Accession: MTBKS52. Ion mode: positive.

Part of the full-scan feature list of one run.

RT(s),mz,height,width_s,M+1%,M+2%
1029,525.504,4.4e1,7,-,-
1029,393.288,4.0e1,5,-,-
1029,720.724,3.8e1,7,-,-
1029,523.491,3.7e1,7,-,-
1029,484.473,3.0e1,4,-,-
1029,623.500,2.9e1,3,-,-
1029,556.461,2.7e1,3,-,-
1029,186.147,2.0e1,5,-,-
1029,143.070,1.7e1,8,-,-
1030,688.652,7.5e1,6,-,-
1030,692.689,7.0e1,13,-,-
1030,706.700,6.0e1,6,-,-
1030,668.608,4.3e1,4,-,-
1030,518.459,3.9e1,9,-,-
1030,683.607,3.0e1,6,-,-
1030,685.629,2.8e1,5,-,-
1030,667.566,2.6e1,3,-,-
1030,519.456,2.4e1,4,-,-
1030,786.763,1.8e1,5,-,-
1030,546.488,6.3e1,20,-,-
1030,628.572,5.3e1,3,-,-
1030,639.640,4.3e1,5,-,-
1030,443.328,3.8e1,3,-,-
1030,559.484,3.8e1,4,-,-
1030,555.559,3.7e1,6,-,-
1030,907.461,2.7e1,3,-,-
1030,495.459,1.6e1,3,-,-
1031,605.576,7.4e1,9,-,-
1031,603.552,6.8e1,38,-,-
1031,597.612,4.8e1,4,-,-
1031,542.551,4.5e1,9,-,-
1031,641.565,4.2e1,5,-,-
1031,406.323,4.2e1,11,-,-
1031,556.574,4.0e1,2,-,-
1031,732.721,3.5e1,5,-,-
1031,313.228,2.1e1,6,-,-
1031,591.557,6.9e1,8,-,-
1031,526.522,6.8e1,7,-,-
1031,704.690,6.7e1,12,-,-
1031,716.699,4.6e1,9,-,-
1031,734.756,4.5e1,8,-,-
1031,730.699,4.1e1,6,-,-
1031,958.568,2.4e1,4,-,-
1032,661.633,6.2e1,11,-,-
1032,653.656,4.7e1,5,-,-
1032,558.493,4.3e1,12,-,-
1032,720.710,4.2e1,6,-,-
1032,619.435,3.1e1,4,-,-
1032,491.411,1.8e1,3,-,-
1032,462.854,1.5e1,5,-,-
1033,558.490,4.2e1,16,-,-
1033,838.826,3.2e1,4,-,-
1033,447.902,2.6e1,8,-,-
1033,623.616,7.4e1,4,-,-
1033,631.576,6.4e1,6,-,-
1033,498.900,6.1e1,7,-,-
1033,625.630,5.4e1,7,-,-
1033,657.589,4.4e1,4,-,-
1033,732.726,4.1e1,7,-,-
1033,721.738,2.4e1,4,-,-
1033,243.941,2.1e1,5,-,-
1033,741.859,2.1e1,5,-,-
1034,631.585,6.9e1,6,-,-
1034,565.543,6.6e1,24,-,-
1034,617.574,6.2e1,4,-,-
1034,586.530,5.6e1,5,-,-
1034,669.613,3.8e1,5,-,-
1034,406.329,3.6e1,3,-,-
1034,746.721,3.3e1,6,-,-
1034,809.843,2.8e1,8,-,-
1034,906.799,2.7e1,8,-,-
1034,553.539,6.6e1,16,-,-
1034,566.880,6.6e1,9,-,-
1034,570.590,5.6e1,9,-,-
1034,146.979,3.8e1,11,-,-
1034,521.481,3.2e1,3,-,-
1034,452.398,2.4e1,3,-,-
1034,326.876,2.0e1,3,-,-
1035,1083.761,5.8e1,6,-,-
1035,684.625,5.3e1,6,-,-
1035,1084.782,5.2e1,7,-,-
1035,677.675,4.6e1,5,-,-
1035,673.630,4.4e1,8,-,-
1035,530.465,3.0e1,4,-,-
1035,938.759,2.2e1,7,-,-
1035,530.827,2.1e1,6,-,-
1035,170.094,1.1e1,3,-,-
1035,661.626,6.1e1,4,-,-
1035,539.524,4.4e1,4,-,-
1035,708.732,2.5e1,4,-,-
1036,753.431,6.3e1,4,-,-
1036,633.600,6.2e1,9,-,-
1036,777.530,5.8e1,9,-,-
1036,747.518,5.5e1,8,-,-
1036,706.720,5.0e1,5,-,-
1036,748.525,4.8e1,5,-,-
1036,734.764,4.3e1,5,-,-
1036,699.645,2.6e1,3,-,-
1036,470.458,2.3e1,11,-,-
1036,738.520,1.3e1,5,-,-
1036,1347.861,7.5e1,3,80,-
1036,635.620,6.4e1,4,-,-
1036,722.511,3.7e1,6,-,-
1036,741.850,3.5e1,3,-,-
1036,559.493,3.5e1,11,-,-
1036,571.488,3.0e1,3,-,-
1036,731.699,2.7e1,5,-,-
1036,805.513,1.9e1,3,-,-
1037,736.534,7.2e1,6,-,-
1037,635.609,6.9e1,5,-,-
1037,681.478,5.6e1,5,-,-
1037,549.520,4.7e1,5,-,-
1037,1084.758,4.5e1,3,61,-
1037,838.818,3.6e1,4,-,-
1037,484.478,2.9e1,7,-,-
1037,754.411,3.9e1,3,-,-
1037,547.486,3.8e1,4,-,-
1038,670.612,5.9e1,4,-,-
1038,413.263,5.2e1,11,-,-
1038,657.597,4.4e1,7,-,-
1038,713.659,2.1e1,4,-,-
1038,745.746,2.0e1,7,-,-
1038,1013.833,1.7e1,7,-,-
1038,666.661,6.5e1,6,-,-
1038,702.663,6.3e1,4,-,-
1038,642.588,6.2e1,9,-,-
1038,498.494,4.3e1,16,-,-
1039,574.520,7.4e1,10,-,-
1039,522.490,7.4e1,14,-,-
1039,581.570,7.3e1,16,-,-
1039,510.498,6.1e1,10,-,-
1039,704.692,6.0e1,5,61,-
1039,702.854,5.9e1,12,-,-
1039,496.473,5.4e1,5,-,-
1039,487.362,5.2e1,7,-,-
1039,670.624,5.1e1,6,-,-
1039,584.602,4.9e1,8,-,-
1039,634.870,4.8e1,6,-,-
1039,802.770,4.5e1,5,-,-
1039,903.733,1.7e1,5,-,-
1039,443.335,5.0e1,6,-,-
1039,587.521,4.8e1,9,-,-
1039,551.517,4.5e1,3,-,-
1039,575.393,3.2e1,3,-,-
1040,637.633,7.3e1,13,-,-
1040,526.526,6.9e1,4,-,-
1040,480.444,3.4e1,6,-,-
1040,341.267,1.5e1,4,-,-
1040,591.557,7.0e1,14,-,-
1040,663.652,5.8e1,6,-,-
1040,598.524,3.8e1,5,-,-
1040,605.882,3.5e1,7,-,-
1040,651.866,2.3e1,7,-,-
1040,583.871,1.6e1,4,-,-
1040,542.444,1.6e1,5,-,-
1041,508.475,5.5e1,17,-,-
1041,598.617,5.0e1,7,-,-
1041,933.492,4.8e1,4,-,-
1041,547.491,3.8e1,8,-,-
1041,500.507,2.3e1,8,-,-
1041,490.440,2.0e1,9,-,-
1041,470.471,1.4e1,6,-,-
1041,143.070,1.3e1,3,-,-
1041,688.654,6.6e1,5,-,-
1041,577.534,5.6e1,8,-,-
1041,561.499,4.5e1,3,-,-
1041,506.459,4.4e1,11,-,-
1041,661.639,4.4e1,3,-,-
1041,541.543,4.2e1,5,-,-
1041,521.471,4.1e1,19,-,-
1041,456.451,2.3e1,7,-,-
1041,505.435,1.9e1,9,-,-
1041,529.422,1.8e1,6,-,-
1042,668.615,5.6e1,5,-,-
1042,525.512,4.6e1,7,-,-
1042,492.451,2.9e1,7,-,-
1042,537.902,2.9e1,6,-,-
1042,243.939,2.6e1,8,-,-
1042,497.481,2.1e1,6,-,-
1042,834.710,2.0e1,3,-,-
1042,136.022,1.9e1,5,-,-
1042,294.939,1.2e1,5,-,-
1042,680.694,6.1e1,5,-,-
1042,698.651,4.8e1,17,-,-
1042,469.922,4.7e1,10,-,-
1042,494.467,4.1e1,4,-,-
1042,733.708,2.2e1,6,-,-
1043,566.881,7.5e1,6,-,-
1043,628.567,7.3e1,19,-,-
1043,565.542,7.1e1,3,-,-
1043,631.583,6.6e1,3,-,-
1043,563.522,5.6e1,10,-,-
1043,549.509,4.6e1,6,-,-
1043,687.639,4.0e1,4,-,-
1043,528.546,3.5e1,5,-,-
1043,102.087,1.4e1,4,-,-
1043,635.619,7.4e1,6,-,-
1043,673.612,5.9e1,5,-,-
1043,634.861,5.7e1,6,-,-
1043,734.763,5.5e1,4,-,-
1043,587.516,5.1e1,4,-,-
1043,542.554,4.9e1,6,-,-
1043,535.501,4.4e1,14,-,-
1043,743.477,3.6e1,4,-,-
1043,599.617,2.1e1,3,-,-
1043,812.780,1.6e1,5,-,-
1044,690.683,6.5e1,6,-,-
1044,670.608,6.2e1,7,-,-
1044,716.689,5.5e1,8,-,-
1044,533.478,3.4e1,9,-,-
1044,129.987,3.0e1,23,-,-
1044,685.197,2.7e1,4,-,-
1044,741.661,2.6e1,3,-,-
1044,754.715,2.1e1,3,-,-
1044,107.965,1.8e1,8,-,-
1044,143.066,1.7e1,4,-,-
1044,609.609,6.8e1,3,-,-
1044,586.520,5.5e1,14,-,-
1044,698.212,3.2e1,4,-,-
1044,938.741,2.2e1,5,-,-
1044,762.777,1.9e1,4,-,-
1044,686.189,1.3e1,4,-,-
1045,565.536,6.3e1,4,-,-
1045,498.892,6.0e1,13,-,-
1045,570.571,4.5e1,4,-,-
1045,684.201,3.3e1,6,-,-
1045,744.725,3.2e1,5,-,-
1045,940.614,2.9e1,2,-,-
1045,673.890,2.9e1,4,-,-
1045,355.275,2.2e1,4,-,-
1045,768.730,2.0e1,5,-,-
1045,809.851,1.9e1,5,-,-
1045,803.775,1.1e1,3,-,-
1045,563.529,6.4e1,3,-,-
1045,686.652,6.1e1,6,-,-
1045,770.822,5.5e1,4,-,-
1045,157.083,5.2e1,24,-,-
1045,629.559,5.1e1,8,-,-
1045,684.615,5.1e1,10,-,-
1045,561.510,5.0e1,2,-,-
1045,532.477,4.7e1,10,-,-
1045,974.795,3.2e1,6,-,-
1045,186.148,1.8e1,7,-,-
1046,556.567,4.0e1,4,-,-
1046,625.530,2.6e1,4,-,-
1046,685.627,2.6e1,3,-,-
1046,642.580,6.3e1,19,-,-
1046,534.483,5.6e1,5,-,-
1046,675.642,4.9e1,6,-,-
1046,601.541,4.7e1,4,-,-
1046,572.507,4.5e1,7,-,-
1046,509.473,3.0e1,5,-,-
1046,441.302,2.7e1,7,-,-
1046,393.287,2.3e1,5,-,-
1046,481.436,2.1e1,7,-,-
1047,577.537,6.8e1,7,-,-
1047,656.595,6.2e1,6,-,-
1047,600.536,5.8e1,8,-,-
1047,512.506,5.6e1,17,-,-
1047,496.476,5.4e1,8,-,-
1047,716.673,5.2e1,3,-,-
1047,673.630,3.8e1,4,-,-
1047,573.511,3.4e1,9,-,-
1047,712.664,3.1e1,4,-,-
1047,567.557,6.7e1,11,-,-
1047,597.591,6.0e1,5,-,-
1047,695.492,4.8e1,4,-,-
1047,669.588,3.5e1,5,-,-
1047,935.518,3.5e1,7,-,-
1047,511.499,2.9e1,4,-,-
1048,934.478,6.4e1,6,-,-
1048,1069.456,5.6e1,4,-,-
1048,651.660,5.2e1,4,-,-
1048,709.495,4.6e1,7,-,-
1048,1137.447,4.1e1,5,-,-
1048,788.450,7.5e1,4,-,-
1048,882.476,6.4e1,4,-,-
1048,704.687,5.4e1,9,-,-
1048,338.336,4.5e1,4,-,-
1048,691.691,3.9e1,4,-,-
1049,659.628,4.8e1,4,-,-
1049,687.453,3.8e1,2,-,-
1049,705.383,6.6e1,3,-,-
1049,796.801,4.3e1,5,-,-
1049,666.348,3.6e1,4,-,-
1049,595.456,2.5e1,3,-,-
1049,756.726,2.4e1,4,-,-
1050,702.679,5.7e1,5,-,-
1050,575.519,5.3e1,4,-,-
1050,498.490,4.3e1,4,-,-
1050,909.510,3.3e1,5,-,-
1050,487.365,2.9e1,6,-,-
1050,693.602,2.1e1,5,-,-
1050,589.540,5.6e1,4,-,-
1050,661.638,5.5e1,7,-,-
1050,663.647,5.1e1,5,-,-
1050,584.598,4.3e1,3,-,-
1050,643.571,4.0e1,3,-,-
1050,528.547,3.3e1,6,-,-
1051,652.657,7.6e1,4,-,-
1051,579.549,7.4e1,10,-,-
1051,534.491,6.9e1,5,-,-
1051,603.549,6.6e1,9,-,-
1051,115.082,6.3e1,4,-,-
1051,666.681,5.9e1,6,-,-
1051,637.640,5.6e1,5,-,-
1051,615.539,5.4e1,5,-,-
1051,716.704,4.5e1,3,-,-
1051,484.477,3.1e1,8,-,-
1051,407.330,1.5e1,3,-,-
1051,619.585,7.0e1,13,-,-
1051,553.542,6.3e1,4,-,-
1051,706.701,6.0e1,19,-,-
1051,512.518,5.7e1,5,-,-
1051,587.509,4.8e1,8,-,-
1051,718.697,4.6e1,4,-,-
1051,669.602,4.1e1,4,-,-
1051,625.639,3.9e1,5,-,-
1051,532.468,3.8e1,4,-,-
1051,511.497,3.3e1,7,-,-
1051,466.433,3.1e1,6,-,-
1052,649.627,6.8e1,14,-,-
1052,628.568,6.7e1,10,-,-
1052,670.623,5.6e1,8,-,-
1052,549.502,5.1e1,5,-,-
1052,665.662,4.8e1,2,-,-
1052,535.491,3.9e1,3,-,-
1052,641.565,3.9e1,4,-,-
1052,963.572,2.2e1,5,-,-
1052,452.407,2.1e1,14,-,-
1052,619.430,2.0e1,5,-,-
1052,682.629,5.6e1,5,-,-
1052,546.487,5.4e1,7,-,-
1052,611.617,4.9e1,7,-,-
1052,730.693,4.6e1,6,-,-
1052,671.620,4.2e1,5,-,-
1052,413.259,3.9e1,6,-,-
1052,1029.568,1.7e1,5,-,-
1053,607.590,7.1e1,13,-,-
1053,686.642,6.1e1,20,-,-
1053,563.526,5.7e1,10,-,-
1053,569.578,5.0e1,10,-,-
1053,542.564,4.5e1,10,-,-
1053,547.485,4.0e1,8,-,-
1053,537.903,3.6e1,8,-,-
1053,497.483,2.5e1,5,-,-
1053,443.332,2.3e1,5,-,-
1053,670.609,6.4e1,5,-,-
1053,702.659,5.9e1,8,-,-
1053,510.494,5.7e1,10,-,-
1053,572.505,5.2e1,13,-,-
1053,659.616,4.9e1,6,-,-
1053,573.499,4.8e1,15,-,-
1053,556.560,4.2e1,4,-,-
1053,612.627,3.7e1,3,-,-
1053,758.739,2.2e1,5,-,-
1053,877.839,2.2e1,4,-,-
1053,470.458,2.0e1,13,-,-
1053,186.147,1.9e1,4,-,-
1054,694.706,5.1e1,5,-,-
1054,716.686,4.9e1,11,-,-
1054,523.494,4.6e1,7,-,-
1054,558.489,4.3e1,6,-,-
1054,689.670,3.9e1,4,-,-
1054,726.679,3.4e1,8,-,-
1054,555.554,3.3e1,5,-,-
1054,557.437,3.0e1,3,-,-
1054,313.230,1.8e1,6,-,-
1054,633.599,7.4e1,11,-,-
1054,617.567,6.4e1,15,-,-
1054,561.501,5.0e1,8,-,-
1054,531.432,3.0e1,5,-,-
1054,719.705,2.7e1,3,-,-
1054,500.498,2.4e1,3,-,-
1054,708.480,2.4e1,4,-,-
1054,663.439,2.3e1,6,-,-
1054,755.714,1.3e1,5,-,-
1055,265.959,7.2e1,9,-,-
1055,601.535,6.1e1,8,-,-
1055,413.269,4.9e1,15,-,-
1055,657.595,4.1e1,8,-,-
1055,338.339,3.7e1,6,-,-
1055,530.844,2.8e1,4,-,-
1055,487.370,2.3e1,6,-,-
1055,600.535,5.7e1,14,-,-
1055,669.609,3.3e1,5,-,-
1055,695.679,3.0e1,6,-,-
1055,708.733,3.0e1,6,-,-
1055,487.357,2.4e1,10,-,-
1055,743.701,1.8e1,5,-,-
1056,100.110,6.6e1,3,-,-
1056,129.989,2.7e1,4,-,-
1056,505.447,2.1e1,4,-,-
1056,871.762,1.6e1,4,-,-
1056,644.591,6.7e1,4,-,-
1056,102.125,3.8e1,3,-,-
1056,991.787,2.4e1,4,-,-
1056,326.873,1.9e1,5,-,-
1056,903.737,1.5e1,5,-,-
1057,734.782,5.7e1,7,-,-
